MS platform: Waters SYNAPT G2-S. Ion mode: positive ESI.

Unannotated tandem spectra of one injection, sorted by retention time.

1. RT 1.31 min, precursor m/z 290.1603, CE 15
major, >30%	111.0440, 131.9543, 170.0224, 136.9278, 184.0424, 101.0616, 161.0316, 231.8613, 134.0864, 114.9482, 189.0737, 278.1405, 154.1233, 171.0294, 177.9852, 250.0950, 187.9649, 258.1316, 188.9729, 245.0792, 131.0097, 171.8544

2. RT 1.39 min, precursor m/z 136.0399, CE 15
major, >30%	123.0684, 107.0487, 106.9594, 119.0358

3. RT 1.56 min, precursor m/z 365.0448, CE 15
major, >30%	365.0448, 213.0368, 158.9013, 151.9662, 199.9414, 190.0186, 143.0726, 270.0749, 136.0762, 162.0899, 123.0130, 188.9939, 133.0760, 172.8675, 179.8463, 304.9074, 193.9093, 272.8404, 276.1177, 184.0779, 107.0476, 143.0354

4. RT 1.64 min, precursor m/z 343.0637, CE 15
major, >30%	139.0493, 262.0439, 148.1129, 212.0011, 152.0740, 256.0796, 141.1036, 151.0839, 131.0192, 205.9330, 150.0918, 125.0246, 166.0878, 328.1005, 112.0224, 134.1463, 151.0427, 157.0355, 262.0078, 262.8759, 144.0829, 178.0519

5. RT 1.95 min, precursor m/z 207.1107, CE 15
major, >30%	207.1113, 132.0441, 160.0392
moderate, 5-30%	133.0463, 133.0505, 146.0951, 119.0748, 103.0561, 178.0471, 119.9773
minor, <5%	152.1092, 104.0477, 139.0051, 145.0872, 164.1305, 134.0085, 135.0684, 161.0408, 172.0748, 110.0595, 149.0718, 162.0567

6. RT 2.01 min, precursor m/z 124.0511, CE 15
major, >30%	118.8414, 124.0523

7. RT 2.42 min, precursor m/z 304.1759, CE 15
major, >30%	304.1754, 144.1034
moderate, 5-30%	203.0556, 101.0243, 103.0401, 262.1266, 262.1321
minor, <5%	205.0634, 119.0345, 129.0776, 185.0439, 232.9513, 205.0849, 185.0487, 196.8643, 143.9579, 149.0613, 231.1239, 276.8529, 124.0105, 124.9685, 145.1028

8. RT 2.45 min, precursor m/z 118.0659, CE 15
major, >30%	118.0669, 115.0544, 116.0580

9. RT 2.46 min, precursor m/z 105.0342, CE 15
major, >30%	105.0624

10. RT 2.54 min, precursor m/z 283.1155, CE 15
major, >30%	283.1160
moderate, 5-30%	120.0819
minor, <5%	222.9949, 157.1012, 274.8781, 253.9261, 265.1631, 107.0539, 141.0572, 120.0112, 243.9198, 276.2081, 172.9923, 188.9835, 260.2818, 123.0695, 150.0918, 188.0430, 104.0726, 127.0350, 166.0637, 198.0693

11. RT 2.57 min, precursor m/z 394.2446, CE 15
major, >30%	259.0833
moderate, 5-30%	188.0821, 221.0810, 260.0872, 314.1382, 216.0779, 215.0643, 233.1479, 186.0664, 145.1001, 146.0283, 214.0662, 182.0858, 221.0752, 175.1191, 332.1277, 214.0608, 143.0887, 162.0935, 176.1185, 258.1007, 159.1183

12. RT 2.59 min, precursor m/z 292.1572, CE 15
major, >30%	219.0842, 248.1303, 131.0502, 292.1580, 110.0700, 103.0605, 144.1009, 174.9869, 211.0334, 114.0657, 169.0971, 165.0692, 144.0462, 144.1063, 100.1110, 173.1085, 176.0837, 238.1378, 230.0408, 159.1044, 193.8322, 234.0357

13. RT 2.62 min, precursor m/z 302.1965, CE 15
major, >30%	302.1973
moderate, 5-30%	144.1014, 101.0243, 115.0545, 135.0831, 128.0482, 184.0088, 142.1239, 243.1226, 117.0703, 144.1063, 145.0486, 197.7988, 217.7455, 159.0911, 240.0320, 140.0130, 141.0905, 213.1436, 137.0605, 203.0698, 128.0618

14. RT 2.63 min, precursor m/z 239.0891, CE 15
major, >30%	139.0722, 239.0886, 117.0675, 144.0673, 151.0567, 168.0654, 224.1793, 209.0285, 142.1567, 197.1640, 158.0731, 119.0885, 137.9763, 170.0961, 181.0866, 199.0424, 109.0464, 132.9979, 135.0449, 185.0075, 212.0713, 131.0869

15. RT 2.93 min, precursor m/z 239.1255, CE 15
major, >30%	117.0686, 131.0668, 136.1219, 169.0918, 206.8710, 121.9920, 189.0072, 130.9827, 197.0962, 221.1072, 136.0524, 154.0658
moderate, 5-30%	176.1052, 197.0807, 136.9232, 198.0961, 165.0933, 124.0527, 132.9956, 143.0851, 166.0765, 179.0033

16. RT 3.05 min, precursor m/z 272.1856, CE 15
major, >30%	158.0685, 121.0667, 175.0086, 155.8625, 186.0855, 195.0469, 202.0599, 237.9192, 170.0954, 212.0473, 231.1270, 110.9558, 165.0603, 219.0648, 132.9071, 145.1036, 212.8724, 168.0936, 120.0154, 147.0446, 147.9971, 153.0666

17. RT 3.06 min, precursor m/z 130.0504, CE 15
major, >30%	121.2855

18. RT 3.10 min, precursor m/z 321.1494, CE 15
major, >30%	321.1455, 321.1542, 189.1564, 248.0672
moderate, 5-30%	213.0617, 239.9758, 250.1776, 238.0256, 314.1472, 151.1990, 173.0937, 196.0143, 209.1326, 196.0917, 210.9809, 149.0855, 151.0117, 215.0328, 217.2282, 223.9305, 225.0930, 230.1180

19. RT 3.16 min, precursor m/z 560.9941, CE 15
major, >30%	543.3210, 223.0154, 256.1619, 263.0750, 468.9399, 185.1634, 548.4578, 212.1049, 361.9697, 277.2082, 183.1479, 486.3004, 386.2290, 490.0135
moderate, 5-30%	370.1763, 535.7445, 116.0716, 429.2142, 456.9729, 227.0660, 301.9121, 387.1053

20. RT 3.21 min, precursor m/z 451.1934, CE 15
major, >30%	267.0503, 275.1451, 277.1841, 229.8595, 279.1584, 274.1488, 190.0592, 189.0572, 274.1407, 281.0481, 271.1287, 277.1698, 148.0464, 435.2029, 172.0444, 391.1373, 275.1660, 395.9626, 100.0192, 277.0759, 192.9883, 199.0226

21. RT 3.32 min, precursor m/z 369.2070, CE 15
major, >30%	193.1255, 193.0550, 205.0899, 330.1084, 121.0650, 136.9695, 348.1586, 130.0639, 103.0531, 276.8022, 303.0938, 324.0632, 354.1281, 369.2103, 325.0042, 156.9801, 129.0554, 230.1164, 252.1099, 196.0993, 329.1606, 136.0777

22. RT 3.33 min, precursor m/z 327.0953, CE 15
major, >30%	198.0200, 144.1030, 151.1109, 128.0591, 178.9985, 239.0581, 152.0611, 230.8866, 139.1132, 210.0528, 229.0495, 153.0216, 214.0506, 149.1319, 209.8700, 109.1009, 133.1038, 193.8693, 295.0699, 242.0782, 117.0724, 167.0892

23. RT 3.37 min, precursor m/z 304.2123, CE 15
major, >30%	304.2135
moderate, 5-30%	144.1031, 245.1417, 125.0966, 183.7766, 227.1272, 150.0618, 116.0586, 203.0713, 262.9505, 214.8509, 111.9923, 130.9777, 254.8476, 147.0103, 203.9581, 107.0842, 144.0826, 103.0400, 258.9258, 265.0313, 220.9904

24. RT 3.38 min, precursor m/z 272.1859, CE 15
major, >30%	272.1854, 144.1046, 111.9859, 111.0805, 130.0969, 105.0680, 156.0098, 227.0851
moderate, 5-30%	174.0192, 217.1602, 182.1669, 130.8959, 141.0217, 176.9817, 233.0132, 105.0021, 139.0049, 121.1053, 207.9812, 167.1080, 121.0306, 217.0798

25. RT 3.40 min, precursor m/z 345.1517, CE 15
major, >30%	345.1526
minor, <5%	132.0579, 163.0729, 300.7878, 135.1160, 210.1162, 131.0500, 183.0766, 155.1159, 183.0312, 214.1291, 273.0412, 217.0895, 230.1446, 317.1254, 192.0944, 215.1133, 307.9148, 126.9463, 165.0025, 167.0742, 303.1180

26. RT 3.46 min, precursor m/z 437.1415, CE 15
major, >30%	437.1429
moderate, 5-30%	110.9776, 275.0960, 180.0604, 251.8339, 259.0934, 119.0828, 166.0778, 261.0829, 327.1379, 188.9468, 118.0722, 160.1109, 250.8727, 214.9283, 262.1431, 341.1169, 430.3894, 260.1031, 342.8987, 421.1541, 115.0895

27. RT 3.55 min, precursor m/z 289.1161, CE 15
major, >30%	133.9841, 166.0499, 212.8726, 161.9790, 208.0208, 245.0976, 142.0780, 117.0709, 189.0498, 148.9226, 151.0458, 194.0907, 198.0921, 108.0767, 206.0060, 248.1592, 104.0635, 129.0544, 152.0350, 188.2439, 201.0578, 206.9752

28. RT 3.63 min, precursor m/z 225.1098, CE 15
major, >30%	105.0715, 114.9699, 119.0837, 124.0061, 128.0617, 134.0966, 124.9031, 188.9390, 114.9442, 167.0888, 145.1000, 156.8915, 131.8888, 151.9087, 195.1224, 207.2481, 153.0527, 165.0736, 155.0492

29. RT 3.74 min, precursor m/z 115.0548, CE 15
major, >30%	115.0546

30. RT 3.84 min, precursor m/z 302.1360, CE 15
major, >30%	302.1361
moderate, 5-30%	144.1037, 159.1169, 295.8232, 119.9485, 245.1156, 229.7542, 228.2155, 192.1750, 299.8227, 155.2002, 187.1323, 283.7856, 217.0410, 119.0862, 119.8409, 120.0443, 158.0658, 115.0545, 129.0686, 149.0064, 200.1074

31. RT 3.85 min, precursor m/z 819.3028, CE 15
major, >30%	421.1455
moderate, 5-30%	422.1506, 423.1619

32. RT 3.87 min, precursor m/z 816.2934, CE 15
major, >30%	421.1469
moderate, 5-30%	281.0729, 229.0806, 457.1041, 281.0781, 403.1365, 259.0973, 230.0856, 407.1710, 287.1256, 421.1228, 405.1117
minor, <5%	435.1148, 311.1227, 457.1142, 182.0568, 566.9093, 353.0258, 402.8910, 782.7333, 294.0431, 409.1960

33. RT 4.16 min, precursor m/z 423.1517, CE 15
major, >30%	246.1189, 245.1142
moderate, 5-30%	247.1204, 229.0538, 247.0965, 275.0559, 117.0698, 163.0764, 175.0421, 276.0619, 273.7439, 160.0486
minor, <5%	191.1032, 257.0460, 275.0606, 247.0639, 317.0674, 157.1030, 159.1209, 317.0737, 182.8642

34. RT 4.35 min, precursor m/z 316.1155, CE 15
major, >30%	229.0569, 275.0604, 257.0486, 157.0333
moderate, 5-30%	231.0666, 165.0717, 275.0516, 213.0603, 191.1091, 157.1032, 296.8335, 111.9840, 241.0554, 159.9944, 229.0482, 143.0201, 276.0562, 131.0863, 271.1370, 173.0975, 165.1371, 145.0683

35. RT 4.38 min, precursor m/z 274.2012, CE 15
major, >30%	144.1022, 132.9021, 151.9232, 274.2012, 133.1320, 175.0433, 130.0637
moderate, 5-30%	191.0808, 131.0204, 134.1202, 147.9985, 183.9583, 240.9400, 205.8213, 229.0536, 260.0204, 120.0187, 158.0337, 114.8436, 215.0140, 139.8281, 186.1924

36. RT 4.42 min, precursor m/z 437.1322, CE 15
major, >30%	437.1283, 259.0953, 260.0964, 157.0177, 281.0762
moderate, 5-30%	171.0425, 264.1583, 274.1436, 303.1125, 201.0238, 243.0672, 191.1101, 218.0912, 391.1319, 301.1053, 297.0782, 300.7936, 355.1133, 219.0837, 274.0598, 293.8228, 229.1573

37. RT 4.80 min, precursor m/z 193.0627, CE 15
major, >30%	106.0745, 107.0489, 132.1324, 149.9453, 122.9691, 118.0747, 154.0596, 172.0253, 113.9650, 113.9434, 122.9611, 109.0628, 185.9449, 122.0835
moderate, 5-30%	115.9095, 129.0652, 174.8877, 159.1156, 142.0555, 151.8500, 124.0852, 116.0525

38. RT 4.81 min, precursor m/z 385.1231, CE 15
major, >30%	167.8633, 152.1038, 266.0523, 107.0853, 164.9900, 223.8456, 195.0456, 133.0980, 376.0519, 241.1008, 311.7896, 149.9632, 191.8578, 257.0370, 241.0587, 292.8853, 249.0794, 341.3795, 178.0773, 285.0732, 369.1546, 372.1722

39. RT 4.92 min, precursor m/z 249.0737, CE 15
major, >30%	203.1062, 149.9075, 132.9049, 151.9220, 161.0595, 143.0887, 167.9189, 245.9469
moderate, 5-30%	173.0631, 204.1095, 193.8936, 206.0986, 134.9129, 120.0833, 142.0774, 114.0648, 146.0369, 131.0844, 132.0913, 208.0059, 138.8464, 141.0538

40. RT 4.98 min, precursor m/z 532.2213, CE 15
major, >30%	217.1589, 218.1621
moderate, 5-30%	359.1136, 235.1690, 329.0632, 129.1045, 211.9870, 287.9465
minor, <5%	199.1485, 452.1770, 403.8375, 240.0821, 361.2003, 386.1146, 255.0111, 136.1212, 236.1754, 281.0787

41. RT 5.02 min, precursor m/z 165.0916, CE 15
major, >30%	127.0559, 103.0561, 139.0556, 152.0608, 151.0490

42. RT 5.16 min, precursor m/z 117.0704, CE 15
major, >30%	115.0543

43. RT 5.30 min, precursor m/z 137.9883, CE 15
major, >30%	123.0586, 102.4976

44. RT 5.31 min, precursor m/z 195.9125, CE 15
major, >30%	156.0435, 167.0863, 116.1351, 136.9025, 131.0492, 112.0259, 141.0713, 193.9707, 124.0868
moderate, 5-30%	103.0566, 128.0636, 152.0637, 140.1098

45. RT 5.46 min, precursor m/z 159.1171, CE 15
major, >30%	117.8443, 128.0616, 115.0528, 130.0775
moderate, 5-30%	113.0313, 148.9845, 127.0789, 137.0685, 119.9557, 133.9767, 156.9000, 146.0740, 108.9510

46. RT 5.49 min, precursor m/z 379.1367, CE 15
major, >30%	379.1335
moderate, 5-30%	159.1208, 177.1301, 258.0631, 339.2043, 245.1497, 280.8592, 195.0675, 256.1463, 348.3112, 185.0411, 144.0751, 217.0956, 219.0902, 121.0677, 202.0537, 212.0065, 213.1275, 216.0697, 277.0881, 149.9346, 197.1046

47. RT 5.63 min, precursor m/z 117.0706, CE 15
major, >30%	117.0683

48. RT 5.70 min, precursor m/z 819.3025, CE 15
major, >30%	421.1466
moderate, 5-30%	422.1495, 403.1353

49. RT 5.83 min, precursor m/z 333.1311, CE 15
major, >30%	333.1311, 176.1144, 117.0698, 302.1889, 271.1313, 105.0704, 254.1982, 233.1548, 150.1374, 159.0799, 162.0958, 172.0850, 189.1299, 141.0739, 213.1694, 145.0942, 159.1181, 135.0129, 252.9340, 125.0693, 157.1060, 197.2027

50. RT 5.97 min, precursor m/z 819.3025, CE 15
major, >30%	245.1126, 421.1454
moderate, 5-30%	246.1167, 422.1486, 559.3082, 319.2108, 405.1414, 354.1436, 278.1933, 246.1248, 255.1567, 285.1215, 148.1220, 285.1082, 387.0964, 421.3406, 274.1406, 613.8929, 782.7696, 224.0973, 297.0450
minor, <5%	604.1748

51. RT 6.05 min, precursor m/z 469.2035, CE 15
major, >30%	293.1718, 165.0912, 295.1846
moderate, 5-30%	296.1233, 297.1114, 213.0899, 119.0870, 297.1769, 295.1522, 137.0983, 275.1669, 277.1432, 259.1385, 293.1340, 294.1676, 454.0795, 201.1569, 296.1645, 159.1149, 199.1485, 297.1657, 176.0255

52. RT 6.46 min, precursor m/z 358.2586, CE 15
major, >30%	358.2617, 144.0908, 137.1334, 319.0887, 108.0131, 157.0339, 159.0461, 170.0901, 180.0524, 151.1127, 217.0893, 215.0794, 255.0629
moderate, 5-30%	119.0903, 133.9907, 130.0653, 184.0364, 206.1231, 230.0585, 279.1263, 119.0856, 118.0722

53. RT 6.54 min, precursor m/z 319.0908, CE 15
major, >30%	183.1185, 195.0711, 106.0732, 187.1074, 129.0700, 205.1632, 260.0959, 105.0702, 119.0881, 291.1371, 191.0852, 130.0764, 173.1342, 203.1052, 209.1354, 237.0951, 288.0761, 117.0674, 193.0992, 145.1036, 148.1204, 187.0371

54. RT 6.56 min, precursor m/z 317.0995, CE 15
major, >30%	317.0994
moderate, 5-30%	259.0908, 226.8951
minor, <5%	107.0204, 120.0475, 135.1155, 145.0990, 311.6918, 175.1126, 224.9240, 178.8551, 129.0741, 293.1410, 105.9973, 131.0835, 191.1093, 209.1333, 141.1337, 146.0737, 271.8281, 115.0558, 171.0738

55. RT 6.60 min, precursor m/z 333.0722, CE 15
major, >30%	161.1303, 287.0952, 105.0713, 117.0697, 119.0856, 193.1231, 180.0900, 130.0694, 133.0993, 161.1371, 162.1373, 174.0137, 199.0038, 219.1018, 219.9785, 220.1144, 116.0628, 175.0612, 143.0867, 201.0049, 209.0974, 232.0547

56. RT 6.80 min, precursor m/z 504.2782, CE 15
major, >30%	329.1754, 131.0484, 330.2081, 329.1659, 103.0545
moderate, 5-30%	194.1551, 147.0788, 329.2092, 478.0691, 332.1884, 322.7932, 341.1650, 147.0139, 329.1373, 292.1312, 452.0539, 115.9867, 331.2193, 162.9876, 133.0564, 247.0931, 151.0401

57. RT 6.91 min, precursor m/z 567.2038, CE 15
major, >30%	391.1725
moderate, 5-30%	392.1762, 567.2040
minor, <5%	393.1791

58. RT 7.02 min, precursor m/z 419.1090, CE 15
major, >30%	119.0853, 267.0729, 125.0233, 105.0691, 181.1026, 120.0111, 132.9878, 147.1087, 182.1100, 171.1192, 385.2219, 233.0220, 107.0874, 191.0699, 265.1000, 204.8844, 133.1018, 162.1288, 197.1229, 163.0401, 396.3227, 372.2161

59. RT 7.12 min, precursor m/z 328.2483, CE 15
major, >30%	328.2442, 220.0988, 173.0638, 303.0511, 169.0652, 215.1051, 199.0798, 209.1072, 245.0845, 269.1721, 157.1031, 131.0872, 246.1251, 208.1083, 126.9495, 185.1341, 252.1209, 273.1837, 185.1186, 193.0782, 286.7179, 235.8523

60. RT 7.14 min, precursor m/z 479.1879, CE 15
major, >30%	303.1564
moderate, 5-30%	304.1606, 479.1876
minor, <5%	305.1608

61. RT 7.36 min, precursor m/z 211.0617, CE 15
major, >30%	172.0978, 152.0658, 126.9517, 141.0727, 155.0865, 128.9561, 146.0408
moderate, 5-30%	170.0733

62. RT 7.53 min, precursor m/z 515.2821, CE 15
major, >30%	339.2513
moderate, 5-30%	340.2569, 340.2491, 289.1958, 515.2840, 507.3938, 339.2841, 386.1857
minor, <5%	143.0861, 231.9867, 265.0721, 512.0227, 487.9077, 189.1310, 259.2758, 468.3199, 142.9291, 197.1543, 133.8878, 458.1767, 501.2272, 168.9278

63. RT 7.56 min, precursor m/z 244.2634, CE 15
major, >30%	215.0854, 117.0579, 198.0999, 176.0957, 183.9311, 214.1432, 178.0781, 197.1296, 210.1349, 217.1018, 124.0863, 158.1148, 133.1028, 160.9873
